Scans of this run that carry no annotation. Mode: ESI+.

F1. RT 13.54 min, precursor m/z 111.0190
[87.0007 7],[87.9900 8],[88.0038 53],[94.0674 8],[96.9829 10],[97.0090 100],[97.0966 11],[98.0063 22],[101.0131 6],[106.0134 66],[106.0451 6],[107.0139 13],[109.0187 38].

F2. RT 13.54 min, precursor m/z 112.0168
[78.9995 9],[87.9830 8],[88.0033 65],[97.0076 100],[98.0053 35],[99.0012 7],[100.0107 13],[106.0138 58],[107.0108 46],[109.0190 15],[110.0146 9],[112.0137 11].

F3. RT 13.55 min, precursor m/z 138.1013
[95.0620 6],[97.0512 8],[98.0706 8],[99.0814 8],[118.9639 10],[138.0998 100].

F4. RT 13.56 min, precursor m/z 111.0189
[88.0040 40],[89.0004 6],[97.0085 100],[98.0040 26],[100.0139 12],[100.9092 4],[101.0129 5],[106.0146 78],[109.0347 8].

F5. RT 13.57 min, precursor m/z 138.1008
[81.0706 13],[97.0747 6],[109.0751 5],[116.9716 18],[118.9579 9],[119.9573 7],[138.1005 100].

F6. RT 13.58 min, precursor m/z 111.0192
[83.9955 6],[88.0041 48],[89.0029 6],[97.0084 100],[97.0438 12],[98.0047 16],[100.9556 6],[106.0139 80],[107.0027 6],[109.0184 10].

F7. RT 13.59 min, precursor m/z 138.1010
[80.9480 16],[97.0723 5],[116.9705 9],[138.1001 100].

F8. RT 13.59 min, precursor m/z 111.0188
[79.0016 11],[88.0038 25],[92.9950 6],[97.0085 100],[98.0062 23],[99.9819 3],[100.0159 7],[106.0130 40],[106.0352 3],[107.0079 7],[109.0193 11],[111.0183 4].

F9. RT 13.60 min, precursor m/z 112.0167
[74.9389 6],[79.9943 4],[87.8820 10],[88.0028 29],[88.0260 5],[89.0001 18],[94.0285 5],[97.0093 74],[98.0035 37],[100.0097 10],[100.0225 7],[100.0668 6],[105.9855 7],[106.0138 100],[107.0112 17],[108.0128 10],[109.0163 23],[109.9622 3],[110.0116 7],[112.0165 15].

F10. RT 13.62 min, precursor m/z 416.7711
[80.9467 100],[82.9428 9],[90.9743 22],[107.9627 11],[140.0659 6],[150.0482 9],[188.9760 8],[190.9007 26],[193.0403 12],[208.9151 6],[210.9911 9],[211.0222 11],[248.8582 21],[249.8572 6],[249.9872 7],[253.1466 17],[260.8526 9],[269.8720 11],[271.0204 7],[278.8760 9],[281.8977 13],[290.1235 11],[302.9240 6],[374.8495 8],[381.0121 11],[400.9204 6],[411.9840 6],[414.2115 15],[415.1654 13],[415.2317 11].

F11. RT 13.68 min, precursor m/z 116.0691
[74.9616 9],[92.9451 15],[116.0688 100].

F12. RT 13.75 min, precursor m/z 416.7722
[80.9465 100],[82.9431 15],[90.9770 12],[150.9286 9],[182.8594 7],[183.8689 13],[184.8877 8],[190.9040 13],[191.8971 8],[208.9144 13],[216.1181 9],[216.9175 15],[218.9072 13],[226.9486 10],[243.8994 9],[248.0782 11],[248.8534 9],[248.9599 8],[250.1476 5],[250.8555 12],[278.9774 9],[283.8213 15],[284.9023 12],[300.8573 12],[332.8107 8],[336.8051 8],[351.0179 10],[374.9644 10],[375.8268 10],[376.7661 6],[389.0703 15],[407.7585 11],[415.1422 14],[415.2275 6].

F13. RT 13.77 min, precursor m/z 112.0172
[88.0031 30],[88.9990 7],[95.0603 5],[96.0481 4],[97.0076 100],[98.0062 17],[100.0156 11],[101.0000 5],[106.0134 66],[106.1446 3],[107.0107 7],[108.0120 5],[108.0720 4],[109.0046 6],[109.0186 11],[110.0156 13].

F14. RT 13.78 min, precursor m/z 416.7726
[80.9462 100],[82.9435 21],[115.9634 11],[159.9654 8],[184.8863 5],[190.8964 6],[193.9053 4],[217.9750 7],[228.0820 7],[234.8769 9],[247.8797 6],[248.0854 8],[248.8560 16],[249.0511 8],[272.0599 5],[310.0336 6],[310.1016 5],[312.9313 5],[315.9742 6],[358.9417 9],[359.2325 9],[360.0254 5],[378.9627 5],[391.9586 7],[392.9365 5],[398.0644 6],[414.2643 6],[414.3242 6].

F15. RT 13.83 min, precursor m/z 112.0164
[78.9965 16],[88.0039 41],[88.9996 24],[94.0607 7],[97.0096 86],[98.0039 11],[100.0105 18],[101.0074 11],[106.0137 100],[107.0094 17],[107.9244 4],[108.0085 8],[109.0172 51],[110.0157 14],[112.0202 6].

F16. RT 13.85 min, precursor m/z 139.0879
[80.9466 49],[96.0738 12],[97.0749 11],[139.0855 100].

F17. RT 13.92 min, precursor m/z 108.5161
[98.9487 100].

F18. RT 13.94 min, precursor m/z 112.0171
[83.9970 8],[88.0027 38],[88.9980 10],[97.0087 100],[98.0061 36],[101.0086 8],[101.8968 8],[106.0137 72],[107.0082 11],[108.0098 18],[109.0170 17],[110.0155 26].

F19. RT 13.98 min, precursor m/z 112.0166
[85.0745 9],[88.0029 32],[89.0000 24],[90.0008 9],[91.0000 11],[97.0103 93],[98.0061 50],[100.0129 10],[101.0451 10],[106.0126 100],[107.0121 19],[108.0096 23],[109.0189 29].

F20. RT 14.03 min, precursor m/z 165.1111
[80.9456 5],[82.0581 10],[83.0586 7],[93.9584 5],[115.9634 6],[123.0890 13],[124.0854 64],[137.1051 16],[138.0837 5],[140.0853 4],[140.1046 6],[148.0781 20],[148.1126 8],[149.0656 8],[151.0979 11],[165.1080 100].

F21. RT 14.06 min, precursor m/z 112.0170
[78.9967 8],[79.9896 7],[82.0523 5],[88.0041 42],[92.9728 4],[97.0086 100],[98.0061 9],[100.0066 6],[101.0071 7],[101.9465 6],[106.0128 50],[107.0098 5],[109.0187 26],[109.9981 8].

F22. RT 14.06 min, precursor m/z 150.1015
[80.9451 9],[82.9419 4],[107.0581 8],[108.0531 6],[110.0708 19],[133.1036 8],[134.0324 10],[150.1002 100].

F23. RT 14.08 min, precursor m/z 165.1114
[83.0592 10],[107.0590 5],[108.0474 9],[121.0726 5],[123.0792 6],[124.0847 16],[125.0831 7],[135.0922 4],[147.0954 9],[148.0858 5],[149.0790 14],[165.1092 100].

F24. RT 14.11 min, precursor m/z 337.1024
[82.9441 6],[108.0419 7],[120.0794 6],[125.0128 13],[158.9626 10],[173.0791 18],[200.8608 5],[240.7991 9],[251.1994 6],[272.8757 7],[293.8884 8],[309.0838 6],[335.1527 11],[337.1039 100].

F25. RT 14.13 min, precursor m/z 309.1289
[80.9466 7],[85.0979 7],[90.9739 7],[107.9622 7],[112.1084 8],[140.8971 13],[142.9034 5],[158.9646 10],[165.9800 7],[166.0897 8],[172.9767 9],[174.0499 12],[194.0218 8],[202.8855 5],[215.0914 9],[236.0811 6],[240.9164 5],[240.9611 9],[242.8493 6],[249.0774 7],[260.0724 5],[262.8315 11],[270.2802 8],[290.1377 5],[292.8510 6],[307.1932 13],[307.2332 5],[309.1278 100].

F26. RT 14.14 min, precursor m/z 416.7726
[80.9451 100],[82.9422 8],[133.0261 6],[176.9515 6],[186.0636 7],[190.8960 5],[212.1454 12],[216.9294 18],[225.0367 21],[248.9721 6],[249.0477 8],[264.9725 10],[327.9199 5],[344.8667 7],[355.1437 6],[391.7810 14].

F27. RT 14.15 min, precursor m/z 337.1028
[80.9447 9],[82.9414 9],[121.9877 9],[132.9904 10],[136.9808 8],[139.1487 7],[145.0087 11],[146.9247 12],[147.0447 8],[158.9584 8],[168.0590 9],[174.0882 12],[190.8994 6],[191.8905 10],[222.0361 7],[268.9588 8],[273.1781 7],[278.8835 7],[281.2437 12],[288.8758 8],[290.9469 5],[294.9157 13],[294.9405 12],[306.9994 8],[313.9297 9],[335.2257 8],[335.2563 12],[337.1017 100].

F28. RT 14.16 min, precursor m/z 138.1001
[80.9471 10],[119.9559 8],[122.0841 5],[138.1009 100].

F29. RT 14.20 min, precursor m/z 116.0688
[74.9345 10],[112.9450 7],[116.0690 100].

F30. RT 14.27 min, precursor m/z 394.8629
[90.9757 24],[107.9636 13],[143.0399 7],[147.0311 15],[158.9592 55],[189.0526 12],[190.8868 7],[191.9332 9],[221.0978 12],[226.9494 100],[228.9896 16],[229.1443 11],[242.8465 8],[248.9531 14],[256.9168 7],[258.0665 9],[262.0059 12],[266.8384 11],[277.7960 12],[332.8654 9],[347.9506 5],[349.2891 9],[356.9809 12],[357.1568 8],[370.8982 5],[379.2253 8],[393.1976 16],[393.3075 7].

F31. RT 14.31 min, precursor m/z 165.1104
[83.0583 10],[107.0594 8],[119.9745 13],[124.0883 18],[125.0484 9],[125.0693 9],[137.0769 13],[147.0918 15],[148.0578 13],[149.0845 8],[155.8645 6],[165.1108 100].

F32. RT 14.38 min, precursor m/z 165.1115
[79.0262 4],[80.9455 5],[81.0429 6],[104.9937 4],[121.0875 7],[124.0378 6],[124.0850 16],[125.0843 9],[129.9638 5],[136.0971 12],[138.0632 5],[139.0961 7],[148.0830 6],[149.0788 4],[165.1104 100].

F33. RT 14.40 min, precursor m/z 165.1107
[82.0627 6],[84.0446 6],[94.9429 7],[99.0890 7],[119.9743 4],[123.0412 4],[123.0961 6],[124.0818 18],[124.1076 5],[125.0722 8],[125.1097 6],[132.0670 6],[136.0840 7],[137.0710 3],[148.0844 24],[149.0843 10],[165.1129 100].

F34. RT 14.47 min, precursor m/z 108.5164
[98.5091 100],[99.5086 43].

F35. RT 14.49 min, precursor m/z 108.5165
[83.0579 100].

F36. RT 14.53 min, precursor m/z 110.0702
[88.0042 3],[97.0080 18],[98.0065 4],[106.0123 4],[110.0691 100].

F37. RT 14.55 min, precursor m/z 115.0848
[85.0375 9],[92.9444 13],[100.0033 10],[110.9550 7],[115.0839 100].

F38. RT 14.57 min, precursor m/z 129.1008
[87.0896 6],[97.0089 11],[113.0383 3],[118.9665 20],[129.1003 100].

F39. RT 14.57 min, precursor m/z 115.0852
[100.0026 7],[109.0115 11],[115.0836 100].

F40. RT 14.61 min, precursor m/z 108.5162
[80.9230 86],[96.5141 100].

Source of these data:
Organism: Citrus sinensis
MS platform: maXis 4G
Preparation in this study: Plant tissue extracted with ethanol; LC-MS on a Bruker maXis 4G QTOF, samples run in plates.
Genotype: rootstock: Sour Orange
Strain: Parson Brown
Hlb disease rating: 3
Health: Sick
Material: Roots
Dataset: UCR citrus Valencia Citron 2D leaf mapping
